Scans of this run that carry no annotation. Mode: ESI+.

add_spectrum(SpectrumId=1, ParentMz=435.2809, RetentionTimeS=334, mz_values=np.array([433.267, 435.281, 376.271, 345.212, 279.123, 245.075, 249.149, 189.129, 233.080, 263.088, 313.175, 432.253, 149.101, 377.278, 137.101, 145.105, 105.037, 417.259, 83.052, 227.112, 123.082, 429.174]), intensity_values=np.array([100, 98, 10, 6, 5, 5, 4, 4, 4, 4, 3, 3, 3, 3, 3, 3, 3, 3, 3, 3, 3, 3]))

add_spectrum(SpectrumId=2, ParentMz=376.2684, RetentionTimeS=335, mz_values=np.array([376.268, 302.192, 292.208, 209.133, 293.193, 275.182, 303.196, 218.133, 208.149, 358.258, 219.118, 294.196, 210.135, 125.073, 126.058, 274.197, 276.185, 343.231, 149.063, 191.122, 304.193, 359.258]), intensity_values=np.array([100, 30, 25, 16, 16, 9, 6, 6, 4, 3, 2, 2, 2, 2, 2, 1, 1, 1, 1, 1, 1, 1]))

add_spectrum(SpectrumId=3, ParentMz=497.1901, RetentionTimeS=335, mz_values=np.array([497.189, 261.115, 277.075, 233.084, 495.305, 129.055, 381.105, 376.270, 377.273, 375.150, 278.076, 262.121, 149.063, 105.072, 378.280, 163.079, 175.117, 153.093, 125.101, 209.127, 105.037, 317.104]), intensity_values=np.array([100, 17, 14, 8, 6, 5, 5, 4, 3, 3, 2, 2, 2, 2, 2, 1, 1, 1, 1, 1, 1, 1]))

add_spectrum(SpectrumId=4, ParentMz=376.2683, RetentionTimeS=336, mz_values=np.array([376.267, 302.193, 292.208, 209.133, 293.194, 275.182, 218.133, 303.197, 208.149, 358.257, 294.197, 210.134, 219.118, 125.074, 126.058, 276.185, 274.197, 191.120, 343.233, 359.259, 149.063, 304.201]), intensity_values=np.array([100, 34, 32, 21, 17, 13, 9, 7, 6, 3, 3, 3, 3, 3, 3, 2, 2, 2, 1, 1, 1, 1]))

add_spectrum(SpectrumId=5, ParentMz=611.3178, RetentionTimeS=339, mz_values=np.array([611.318, 423.209, 437.224, 211.098, 424.212, 227.132, 197.083, 609.341, 438.228, 398.249, 125.098, 213.116, 189.117, 171.105, 401.228, 399.250, 415.239, 425.215, 157.090, 212.100, 249.116, 453.259]), intensity_values=np.array([100, 27, 14, 9, 5, 4, 4, 3, 3, 3, 3, 2, 2, 1, 1, 1, 1, 1, 1, 1, 1, 1]))

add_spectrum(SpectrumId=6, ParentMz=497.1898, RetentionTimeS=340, mz_values=np.array([497.189, 233.083, 381.103, 261.115, 382.106, 234.088, 495.306, 157.087, 305.104, 375.156, 189.020, 105.037, 149.063]), intensity_values=np.array([100, 18, 13, 5, 3, 2, 2, 1, 1, 1, 1, 1, 1]))

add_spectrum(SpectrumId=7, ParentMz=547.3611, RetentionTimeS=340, mz_values=np.array([125.099, 387.247, 337.112, 171.105, 545.361, 227.133, 189.116, 245.143, 97.104, 359.251, 369.237, 217.146, 261.115, 107.088, 338.116, 143.110, 388.248, 529.353, 153.094, 193.124, 233.083, 126.102]), intensity_values=np.array([100, 71, 63, 60, 52, 45, 41, 36, 33, 33, 29, 29, 24, 21, 20, 20, 18, 17, 14, 13, 13, 12]))

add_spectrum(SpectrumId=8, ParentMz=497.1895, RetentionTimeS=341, mz_values=np.array([497.189, 233.083, 381.102, 382.106, 234.086, 261.114, 305.105, 157.087, 235.090, 383.109, 375.152, 495.304, 149.062]), intensity_values=np.array([100, 38, 29, 7, 5, 2, 2, 1, 1, 1, 1, 1, 1]))

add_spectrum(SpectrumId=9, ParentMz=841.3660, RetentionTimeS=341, mz_values=np.array([841.367, 781.344, 782.348, 721.320, 661.297, 339.203, 722.325, 279.180, 783.349, 601.276, 662.303, 541.252, 723.330, 481.230, 340.206, 221.136, 399.221, 602.280, 280.183, 421.207, 542.256, 784.353]), intensity_values=np.array([100, 36, 15, 14, 6, 6, 5, 5, 4, 3, 2, 2, 2, 2, 2, 2, 1, 1, 1, 1, 1, 1]))

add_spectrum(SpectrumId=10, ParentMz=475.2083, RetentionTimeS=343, mz_values=np.array([149.063, 163.079, 105.036, 415.193, 149.026, 355.175, 257.105, 161.039, 361.133, 473.260, 164.082, 193.090, 150.065, 299.109, 261.113, 416.201, 356.178, 429.345, 359.129, 223.098, 317.180, 131.089]), intensity_values=np.array([100, 45, 31, 23, 21, 18, 17, 13, 11, 9, 8, 7, 7, 6, 6, 5, 5, 4, 4, 4, 3, 3]))

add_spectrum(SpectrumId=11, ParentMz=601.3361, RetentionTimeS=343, mz_values=np.array([227.132, 413.223, 171.105, 397.231, 189.116, 123.083, 125.099, 583.323, 153.094, 365.141, 414.231, 261.115, 228.136, 187.100, 415.240, 169.089, 599.345, 598.338, 395.213, 97.104, 601.341, 151.078]), intensity_values=np.array([100, 52, 34, 33, 30, 27, 26, 25, 23, 15, 14, 13, 13, 12, 11, 11, 11, 10, 10, 9, 9, 8]))

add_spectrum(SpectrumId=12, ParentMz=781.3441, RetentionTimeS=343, mz_values=np.array([781.343, 721.320, 661.299, 279.179, 722.324, 601.275, 723.329, 339.203, 662.299, 481.229, 541.254, 280.182, 602.282, 779.468, 421.210, 95.051, 779.392, 482.233, 398.249, 169.099, 778.429, 399.232]), intensity_values=np.array([100, 36, 19, 14, 12, 7, 7, 6, 5, 5, 4, 4, 4, 3, 3, 3, 3, 2, 2, 2, 2, 2]))

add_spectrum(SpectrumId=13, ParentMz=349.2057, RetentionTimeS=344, mz_values=np.array([349.206, 347.192, 347.228, 291.204, 211.097, 157.103, 123.083, 227.066, 199.114, 217.152, 264.087, 135.087, 149.061, 159.084, 127.111, 182.132, 215.029, 147.080, 147.115, 174.093, 251.126, 167.037]), intensity_values=np.array([100, 48, 45, 25, 22, 16, 15, 14, 13, 13, 13, 12, 12, 12, 12, 11, 11, 11, 11, 11, 11, 10]))

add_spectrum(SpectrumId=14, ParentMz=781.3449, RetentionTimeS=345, mz_values=np.array([781.345, 721.322, 661.302, 722.323, 279.181, 601.274, 662.301, 779.484, 541.253, 723.325, 227.130, 339.204, 778.482, 481.229, 465.245, 613.302, 475.214, 663.318, 340.205, 399.230, 725.318, 125.101]), intensity_values=np.array([100, 43, 21, 15, 14, 9, 7, 6, 5, 4, 3, 3, 3, 3, 2, 2, 2, 2, 2, 2, 2, 2]))

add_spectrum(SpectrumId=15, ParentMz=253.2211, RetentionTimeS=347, mz_values=np.array([141.094, 127.077, 113.061, 105.036, 153.094, 95.088, 107.088, 129.093, 135.120, 142.100, 128.082, 93.072, 109.102, 197.156, 97.068, 99.048, 133.105, 167.110, 169.125, 121.104, 155.109, 87.047]), intensity_values=np.array([100, 21, 14, 13, 10, 9, 9, 8, 8, 7, 7, 6, 5, 5, 4, 4, 4, 4, 4, 4, 3, 3]))

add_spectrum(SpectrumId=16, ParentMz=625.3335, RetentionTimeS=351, mz_values=np.array([622.042, 625.333, 623.045, 437.224, 540.018, 211.098, 477.999, 558.029, 541.021, 438.227, 393.980, 476.003, 227.132, 415.979, 413.985, 455.997, 331.959, 125.099, 351.964, 171.105]), intensity_values=np.array([100, 47, 27, 16, 13, 5, 5, 4, 3, 3, 3, 3, 3, 2, 2, 2, 2, 1, 1, 1]))

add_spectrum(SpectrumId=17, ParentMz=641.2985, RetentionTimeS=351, mz_values=np.array([227.133, 641.298, 453.188, 471.201, 263.085, 454.192, 245.074, 638.385, 639.351, 639.377, 472.204, 328.193, 415.170, 228.135, 227.064, 125.097, 301.102, 335.227, 337.241, 331.197, 189.115, 397.160]), intensity_values=np.array([100, 82, 79, 37, 24, 20, 16, 15, 14, 14, 13, 13, 11, 10, 10, 10, 9, 9, 8, 8, 8, 7]))

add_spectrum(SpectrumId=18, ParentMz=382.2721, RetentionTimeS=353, mz_values=np.array([171.065, 382.272, 173.081, 172.069, 293.221, 213.041, 259.171, 174.085, 107.087, 91.055, 109.103, 380.257, 125.100, 127.041]), intensity_values=np.array([100, 48, 23, 6, 3, 2, 2, 2, 1, 1, 1, 1, 1, 1]))

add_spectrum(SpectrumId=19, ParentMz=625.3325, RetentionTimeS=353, mz_values=np.array([622.041, 623.044, 540.016, 625.332, 477.999, 558.029, 476.004, 393.979, 437.222, 541.020, 455.996, 413.985, 415.981, 331.959, 351.967, 457.993, 289.949]), intensity_values=np.array([100, 26, 13, 9, 5, 5, 3, 3, 3, 3, 3, 2, 2, 2, 1, 1, 1]))

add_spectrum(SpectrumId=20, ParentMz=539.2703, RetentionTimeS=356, mz_values=np.array([187.054, 105.072, 243.116, 188.056, 299.178, 106.075, 125.097, 205.067, 109.066, 537.327, 121.066, 151.115, 161.135, 209.156, 153.093, 109.103, 175.053, 127.113, 123.081, 107.088, 205.126, 244.121]), intensity_values=np.array([100, 35, 17, 9, 8, 6, 5, 4, 4, 4, 3, 3, 3, 3, 3, 3, 3, 3, 3, 3, 2, 2]))

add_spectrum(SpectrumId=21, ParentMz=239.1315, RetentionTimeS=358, mz_values=np.array([105.035, 163.077, 106.038, 93.071, 135.120, 79.056, 77.040, 123.044, 107.088, 123.086, 179.004, 125.067, 164.084, 95.050, 135.080, 167.040, 233.030, 81.073, 133.105, 201.046, 197.015, 67.053]), intensity_values=np.array([100, 25, 13, 5, 4, 3, 3, 3, 3, 3, 3, 3, 2, 2, 2, 2, 2, 2, 2, 2, 2, 2]))

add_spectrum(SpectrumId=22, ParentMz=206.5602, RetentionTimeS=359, mz_values=np.array([105.036, 160.993, 197.015, 179.005, 147.986, 184.008, 165.997, 95.050, 202.018, 77.040, 180.008, 161.998, 198.019, 117.002, 179.086, 79.056, 105.071, 71.954, 78.042, 93.070, 200.020, 181.003]), intensity_values=np.array([100, 65, 65, 59, 16, 15, 14, 9, 8, 6, 6, 5, 5, 5, 5, 4, 4, 4, 4, 3, 3, 3]))

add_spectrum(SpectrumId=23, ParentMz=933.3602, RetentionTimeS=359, mz_values=np.array([619.237, 620.240, 621.239, 637.248, 469.057, 638.250, 451.045, 622.240, 470.059, 623.231, 639.250]), intensity_values=np.array([100, 35, 11, 11, 9, 3, 3, 3, 2, 2, 1]))

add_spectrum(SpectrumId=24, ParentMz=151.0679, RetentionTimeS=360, mz_values=np.array([105.036, 77.041, 149.062, 106.039, 95.051, 78.044, 81.036, 96.054]), intensity_values=np.array([100, 27, 18, 14, 9, 3, 2, 1]))

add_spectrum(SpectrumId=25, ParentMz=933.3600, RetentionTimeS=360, mz_values=np.array([619.237, 620.240, 621.239, 637.247, 469.057, 451.046, 638.251, 622.240, 470.060, 623.232, 639.251]), intensity_values=np.array([100, 35, 12, 10, 10, 4, 3, 3, 2, 2, 1]))

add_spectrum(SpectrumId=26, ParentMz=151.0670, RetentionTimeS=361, mz_values=np.array([105.036, 77.041, 149.062, 106.039, 95.051, 78.044, 81.036, 96.055]), intensity_values=np.array([100, 26, 17, 14, 10, 3, 2, 1]))

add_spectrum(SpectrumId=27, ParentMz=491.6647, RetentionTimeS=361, mz_values=np.array([334.102, 149.062, 105.036, 475.116, 371.087, 476.119, 335.104, 197.015, 389.098, 179.005, 267.059, 215.027, 160.994, 150.066, 285.070, 249.048, 345.071, 106.039, 372.091, 273.082, 336.099, 477.120]), intensity_values=np.array([100, 86, 52, 47, 20, 13, 12, 10, 10, 9, 9, 9, 9, 8, 8, 6, 5, 4, 4, 3, 3, 2]))

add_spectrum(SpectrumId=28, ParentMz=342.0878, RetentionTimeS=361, mz_values=np.array([105.036, 149.063, 283.030, 212.988, 239.004, 265.018, 220.993, 150.066, 106.038, 182.977, 194.978, 163.077, 230.999, 204.973, 200.986, 81.035, 77.042, 284.034, 164.965, 196.956, 267.019, 240.007]), intensity_values=np.array([100, 77, 17, 16, 14, 13, 8, 8, 8, 6, 6, 4, 4, 4, 4, 4, 3, 3, 3, 3, 3, 3]))

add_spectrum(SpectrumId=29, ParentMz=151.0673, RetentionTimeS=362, mz_values=np.array([105.036, 77.041, 149.062, 106.039, 95.051, 78.044, 81.036, 96.055]), intensity_values=np.array([100, 26, 16, 14, 10, 3, 2, 1]))

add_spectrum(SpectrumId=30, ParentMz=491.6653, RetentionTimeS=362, mz_values=np.array([334.102, 149.062, 105.036, 475.116, 371.088, 476.120, 335.105, 197.016, 389.099, 215.027, 179.005, 267.059, 160.994, 285.070, 150.066, 249.048, 345.071, 106.039, 372.091, 273.082, 477.121, 353.077]), intensity_values=np.array([100, 89, 56, 48, 22, 13, 12, 11, 10, 10, 10, 10, 10, 9, 9, 6, 5, 4, 4, 3, 3, 2]))

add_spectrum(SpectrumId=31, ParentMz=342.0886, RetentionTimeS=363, mz_values=np.array([105.036, 149.062, 239.005, 212.989, 283.030, 265.019, 220.994, 106.039, 182.977, 150.066, 163.077, 194.978, 200.987, 109.104, 77.041, 81.037, 267.017, 204.976, 231.001, 177.003, 95.051, 226.988]), intensity_values=np.array([100, 63, 16, 13, 12, 10, 8, 7, 6, 6, 6, 5, 5, 4, 3, 3, 3, 3, 3, 2, 2, 2]))

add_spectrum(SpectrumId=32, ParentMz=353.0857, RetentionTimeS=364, mz_values=np.array([105.036, 149.062, 215.026, 179.004, 160.995, 351.221, 197.018, 267.060, 249.047, 311.085, 229.991, 285.070, 95.091, 121.105, 193.973, 150.067, 139.117, 209.153, 293.075, 157.102, 145.109, 137.062]), intensity_values=np.array([100, 85, 36, 36, 28, 26, 24, 24, 16, 14, 12, 12, 10, 10, 10, 9, 8, 8, 7, 7, 7, 7]))

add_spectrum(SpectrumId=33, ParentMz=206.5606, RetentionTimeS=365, mz_values=np.array([105.036, 179.005, 160.994, 197.016, 165.997, 77.040, 198.018, 147.987, 106.038, 95.052, 184.009, 117.004, 202.018, 149.062, 180.006, 162.998, 185.007, 165.074]), intensity_values=np.array([100, 71, 69, 66, 20, 19, 10, 8, 7, 7, 6, 6, 6, 3, 3, 3, 3, 3]))

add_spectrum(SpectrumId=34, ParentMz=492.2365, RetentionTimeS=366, mz_values=np.array([334.103, 149.063, 105.036, 475.117, 371.088, 476.120, 389.099, 197.016, 335.106, 267.059, 215.027, 179.005, 150.066, 285.071, 160.994, 249.049, 345.072, 106.039, 273.082, 372.093, 336.101, 327.062]), intensity_values=np.array([100, 86, 53, 48, 21, 12, 10, 10, 10, 10, 9, 9, 9, 8, 8, 6, 5, 4, 3, 3, 3, 2]))

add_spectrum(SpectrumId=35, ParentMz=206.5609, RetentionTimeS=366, mz_values=np.array([105.036, 197.016, 160.993, 179.004, 147.986, 165.998, 184.008, 77.041, 161.996, 106.038, 198.017, 202.021, 148.992, 117.005, 148.088, 95.052, 107.050, 124.089, 105.015, 187.122]), intensity_values=np.array([100, 52, 42, 40, 13, 9, 9, 8, 7, 5, 5, 5, 4, 4, 3, 3, 3, 3, 2, 2]))

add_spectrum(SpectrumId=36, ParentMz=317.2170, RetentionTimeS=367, mz_values=np.array([149.063, 105.036, 150.066, 106.039, 151.068]), intensity_values=np.array([100, 46, 11, 4, 1]))

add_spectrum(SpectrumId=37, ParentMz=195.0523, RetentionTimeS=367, mz_values=np.array([105.036, 160.995, 179.005, 184.006, 117.004, 147.987, 165.997, 135.047, 95.052, 107.054, 77.039, 165.074, 161.996, 78.045, 118.983]), intensity_values=np.array([100, 85, 73, 26, 18, 18, 17, 16, 14, 12, 8, 7, 5, 5, 5]))

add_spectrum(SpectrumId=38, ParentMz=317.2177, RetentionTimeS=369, mz_values=np.array([149.062, 105.036, 150.066, 106.039, 151.068]), intensity_values=np.array([100, 46, 11, 4, 1]))

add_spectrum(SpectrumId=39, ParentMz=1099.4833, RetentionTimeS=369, mz_values=np.array([1099.482, 1039.460, 1040.462, 979.439, 1041.464, 980.444, 919.415, 537.299, 920.419, 477.274, 859.389, 417.250, 981.437, 1042.470, 357.230, 538.300, 478.274, 799.368, 860.394, 739.351, 418.257]), intensity_values=np.array([100, 19, 9, 6, 3, 3, 2, 1, 1, 1, 1, 1, 1, 1, 1, 1, 1, 1, 1, 1, 1]))

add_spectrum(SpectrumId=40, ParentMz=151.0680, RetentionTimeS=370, mz_values=np.array([105.036, 77.041, 149.062, 106.039, 95.051, 78.044, 81.036, 96.054]), intensity_values=np.array([100, 24, 18, 13, 10, 3, 2, 2]))

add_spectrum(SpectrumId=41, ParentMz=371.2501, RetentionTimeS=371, mz_values=np.array([149.063, 105.036, 125.098, 245.073, 97.104, 150.065, 227.062, 263.081, 371.247, 171.103, 135.083, 127.114, 189.114, 197.014, 107.089, 83.087, 95.085, 209.055, 81.071, 126.105, 369.265, 301.103]), intensity_values=np.array([100, 26, 12, 6, 6, 4, 4, 4, 3, 3, 2, 2, 2, 2, 1, 1, 1, 1, 1, 1, 1, 1]))

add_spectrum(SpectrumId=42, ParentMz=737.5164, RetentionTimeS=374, mz_values=np.array([737.516, 734.337, 674.307, 735.336, 735.499, 675.316, 381.266, 337.111, 554.269, 614.296, 427.207]), intensity_values=np.array([100, 4, 2, 1, 1, 1, 1, 1, 1, 1, 1]))

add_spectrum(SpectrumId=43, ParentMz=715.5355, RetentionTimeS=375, mz_values=np.array([117.093, 175.136, 233.178, 713.438, 337.111, 403.253, 401.236, 157.102, 115.077, 373.233, 158.107, 296.154, 355.223, 99.084, 403.217, 125.099, 240.090, 405.233, 239.087, 338.113, 227.131, 295.152]), intensity_values=np.array([100, 74, 23, 21, 21, 19, 14, 13, 12, 11, 10, 10, 10, 10, 9, 8, 8, 8, 8, 7, 7, 6]))

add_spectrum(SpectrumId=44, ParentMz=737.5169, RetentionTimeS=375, mz_values=np.array([737.516, 734.333, 674.312, 735.336, 381.208, 383.286, 735.409, 381.268, 735.454, 337.108, 675.308, 614.284, 421.257]), intensity_values=np.array([100, 4, 3, 2, 2, 1, 1, 1, 1, 1, 1, 1, 1]))

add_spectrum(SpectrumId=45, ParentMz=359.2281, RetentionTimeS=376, mz_values=np.array([187.115, 188.118, 199.115, 213.132, 227.149, 269.195, 171.083, 157.067, 325.277, 145.067, 95.088, 117.072, 214.135, 163.080, 159.121, 359.227, 105.037, 171.121, 109.104, 173.100, 227.182, 200.118]), intensity_values=np.array([100, 17, 11, 6, 6, 5, 4, 3, 2, 2, 2, 2, 2, 2, 2, 2, 2, 1, 1, 1, 1, 1]))

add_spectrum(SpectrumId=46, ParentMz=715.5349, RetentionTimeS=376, mz_values=np.array([117.094, 175.136, 713.441, 337.109, 233.179, 401.241, 373.232, 403.251, 239.086, 157.104, 115.077, 187.114, 227.132, 296.153, 403.219, 240.093, 355.225, 712.423, 399.085, 158.108, 399.229, 133.087]), intensity_values=np.array([100, 58, 33, 29, 18, 18, 15, 14, 14, 13, 12, 12, 12, 12, 10, 9, 9, 9, 8, 8, 8, 8]))

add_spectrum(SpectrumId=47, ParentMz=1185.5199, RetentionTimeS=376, mz_values=np.array([1185.520, 1125.498, 1126.504, 1065.474, 1127.501, 1066.472, 1005.451, 1006.450, 1128.510, 383.243, 503.291, 1067.481, 945.429, 564.315, 624.332, 443.270, 504.296]), intensity_values=np.array([100, 17, 9, 4, 4, 2, 2, 1, 1, 1, 1, 1, 1, 1, 1, 1, 1]))

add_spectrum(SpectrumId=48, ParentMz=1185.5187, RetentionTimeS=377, mz_values=np.array([1185.517, 1125.494, 1126.499, 1065.471, 1127.504, 1066.475, 1005.450, 1067.486, 1006.459, 623.330, 1128.511, 443.262, 563.310, 564.312, 504.296, 945.416, 503.283, 383.241, 885.412]), intensity_values=np.array([100, 18, 10, 6, 4, 3, 2, 1, 1, 1, 1, 1, 1, 1, 1, 1, 1, 1, 1]))

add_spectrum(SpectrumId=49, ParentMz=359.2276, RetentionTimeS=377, mz_values=np.array([187.115, 188.118, 199.114, 357.268, 105.035, 213.131, 227.146, 119.088, 269.193, 149.059, 159.120, 171.082, 123.083, 171.117, 325.278, 173.094, 139.115, 141.130, 97.103, 214.134, 270.200, 245.079]), intensity_values=np.array([100, 14, 9, 5, 5, 5, 5, 4, 4, 3, 3, 3, 3, 2, 2, 2, 2, 2, 2, 2, 2, 2]))

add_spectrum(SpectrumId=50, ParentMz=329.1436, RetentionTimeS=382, mz_values=np.array([149.062, 163.078, 119.051, 105.035, 164.082, 91.056, 150.065, 120.055, 95.087, 327.193]), intensity_values=np.array([100, 94, 78, 32, 10, 10, 7, 6, 3, 2]))

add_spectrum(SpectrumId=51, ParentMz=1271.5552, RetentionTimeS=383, mz_values=np.array([1271.555, 1211.533, 1212.536, 1151.508, 1213.536, 1152.512, 1091.489, 1214.535, 1092.501, 1153.513, 1031.472, 589.322, 529.306, 650.355, 530.311]), intensity_values=np.array([100, 15, 9, 4, 3, 2, 1, 1, 1, 1, 1, 1, 1, 1, 1]))

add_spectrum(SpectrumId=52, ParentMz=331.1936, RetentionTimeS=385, mz_values=np.array([149.062, 105.035, 163.077, 119.051, 150.065, 331.193, 106.039, 329.179, 133.103, 164.080, 197.016, 119.087, 109.103, 95.087, 145.103, 91.057, 93.072, 125.098, 160.991, 227.146, 120.054, 135.082]), intensity_values=np.array([100, 31, 23, 12, 9, 5, 3, 2, 2, 2, 2, 2, 2, 1, 1, 1, 1, 1, 1, 1, 1, 1]))

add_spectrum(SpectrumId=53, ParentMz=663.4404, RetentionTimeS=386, mz_values=np.array([663.439, 351.125, 337.110, 338.112, 352.127, 345.185, 346.188, 133.088, 661.407, 353.135, 144.080, 661.894, 660.431, 102.068, 89.063, 166.092, 335.230, 331.187, 349.240, 177.113, 87.046, 124.081]), intensity_values=np.array([100, 64, 51, 14, 11, 8, 7, 6, 5, 3, 3, 2, 2, 2, 2, 2, 2, 2, 2, 2, 2, 1]))

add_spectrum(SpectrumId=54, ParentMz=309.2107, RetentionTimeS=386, mz_values=np.array([165.093, 193.125, 166.096, 179.109, 105.035, 149.062, 151.113, 263.206, 125.098, 245.193, 165.128, 164.109, 194.129, 107.088, 135.082, 291.200, 205.163, 177.129, 131.087, 167.102, 163.078, 180.113]), intensity_values=np.array([100, 26, 13, 10, 8, 6, 6, 6, 4, 3, 3, 3, 3, 3, 3, 3, 2, 2, 2, 2, 2, 2]))

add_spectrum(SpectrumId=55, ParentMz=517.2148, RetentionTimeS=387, mz_values=np.array([149.062, 105.035, 150.065, 193.088, 113.062, 515.306, 233.080, 351.148]), intensity_values=np.array([100, 11, 11, 7, 3, 3, 3, 1]))

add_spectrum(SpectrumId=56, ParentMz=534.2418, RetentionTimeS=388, mz_values=np.array([149.062, 150.065, 193.088, 105.034, 531.369, 351.148, 113.064, 261.110, 347.115, 532.377, 119.088, 337.109, 532.344, 417.170, 125.097, 133.085, 531.286, 194.093, 245.143, 233.080, 135.083, 107.086]), intensity_values=np.array([100, 9, 8, 6, 4, 4, 3, 3, 3, 2, 2, 2, 2, 2, 1, 1, 1, 1, 1, 1, 1, 1]))

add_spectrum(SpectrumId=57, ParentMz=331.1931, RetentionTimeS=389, mz_values=np.array([149.061, 105.034, 150.065, 119.051, 163.079, 331.196, 91.056, 147.120, 312.325, 119.089, 215.026, 245.072, 179.003, 197.021, 329.177, 329.211, 135.117, 149.100, 79.056, 316.234, 123.117, 160.996]), intensity_values=np.array([100, 29, 12, 6, 5, 5, 2, 2, 2, 2, 2, 2, 2, 2, 2, 2, 1, 1, 1, 1, 1, 1]))

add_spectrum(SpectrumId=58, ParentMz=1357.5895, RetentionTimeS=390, mz_values=np.array([1357.589, 1297.567, 1298.575, 1299.582, 1237.552, 1238.556, 1239.547, 1177.527, 1178.526, 1300.581, 1117.494]), intensity_values=np.array([100, 11, 8, 3, 3, 2, 1, 1, 1, 1, 1]))

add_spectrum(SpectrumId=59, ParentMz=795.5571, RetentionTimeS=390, mz_values=np.array([795.555, 793.482, 377.229, 321.164, 265.103, 183.121, 793.985, 133.087, 209.121]), intensity_values=np.array([100, 1, 1, 1, 1, 1, 1, 1, 1]))

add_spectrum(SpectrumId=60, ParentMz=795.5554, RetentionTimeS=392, mz_values=np.array([795.554, 793.479, 265.100, 183.119, 793.423, 337.108]), intensity_values=np.array([100, 1, 1, 1, 1, 1]))

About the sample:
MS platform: maXis
Material: swab
Dose: low
Title: International Space Station Swab Testing - Maxis
Accession: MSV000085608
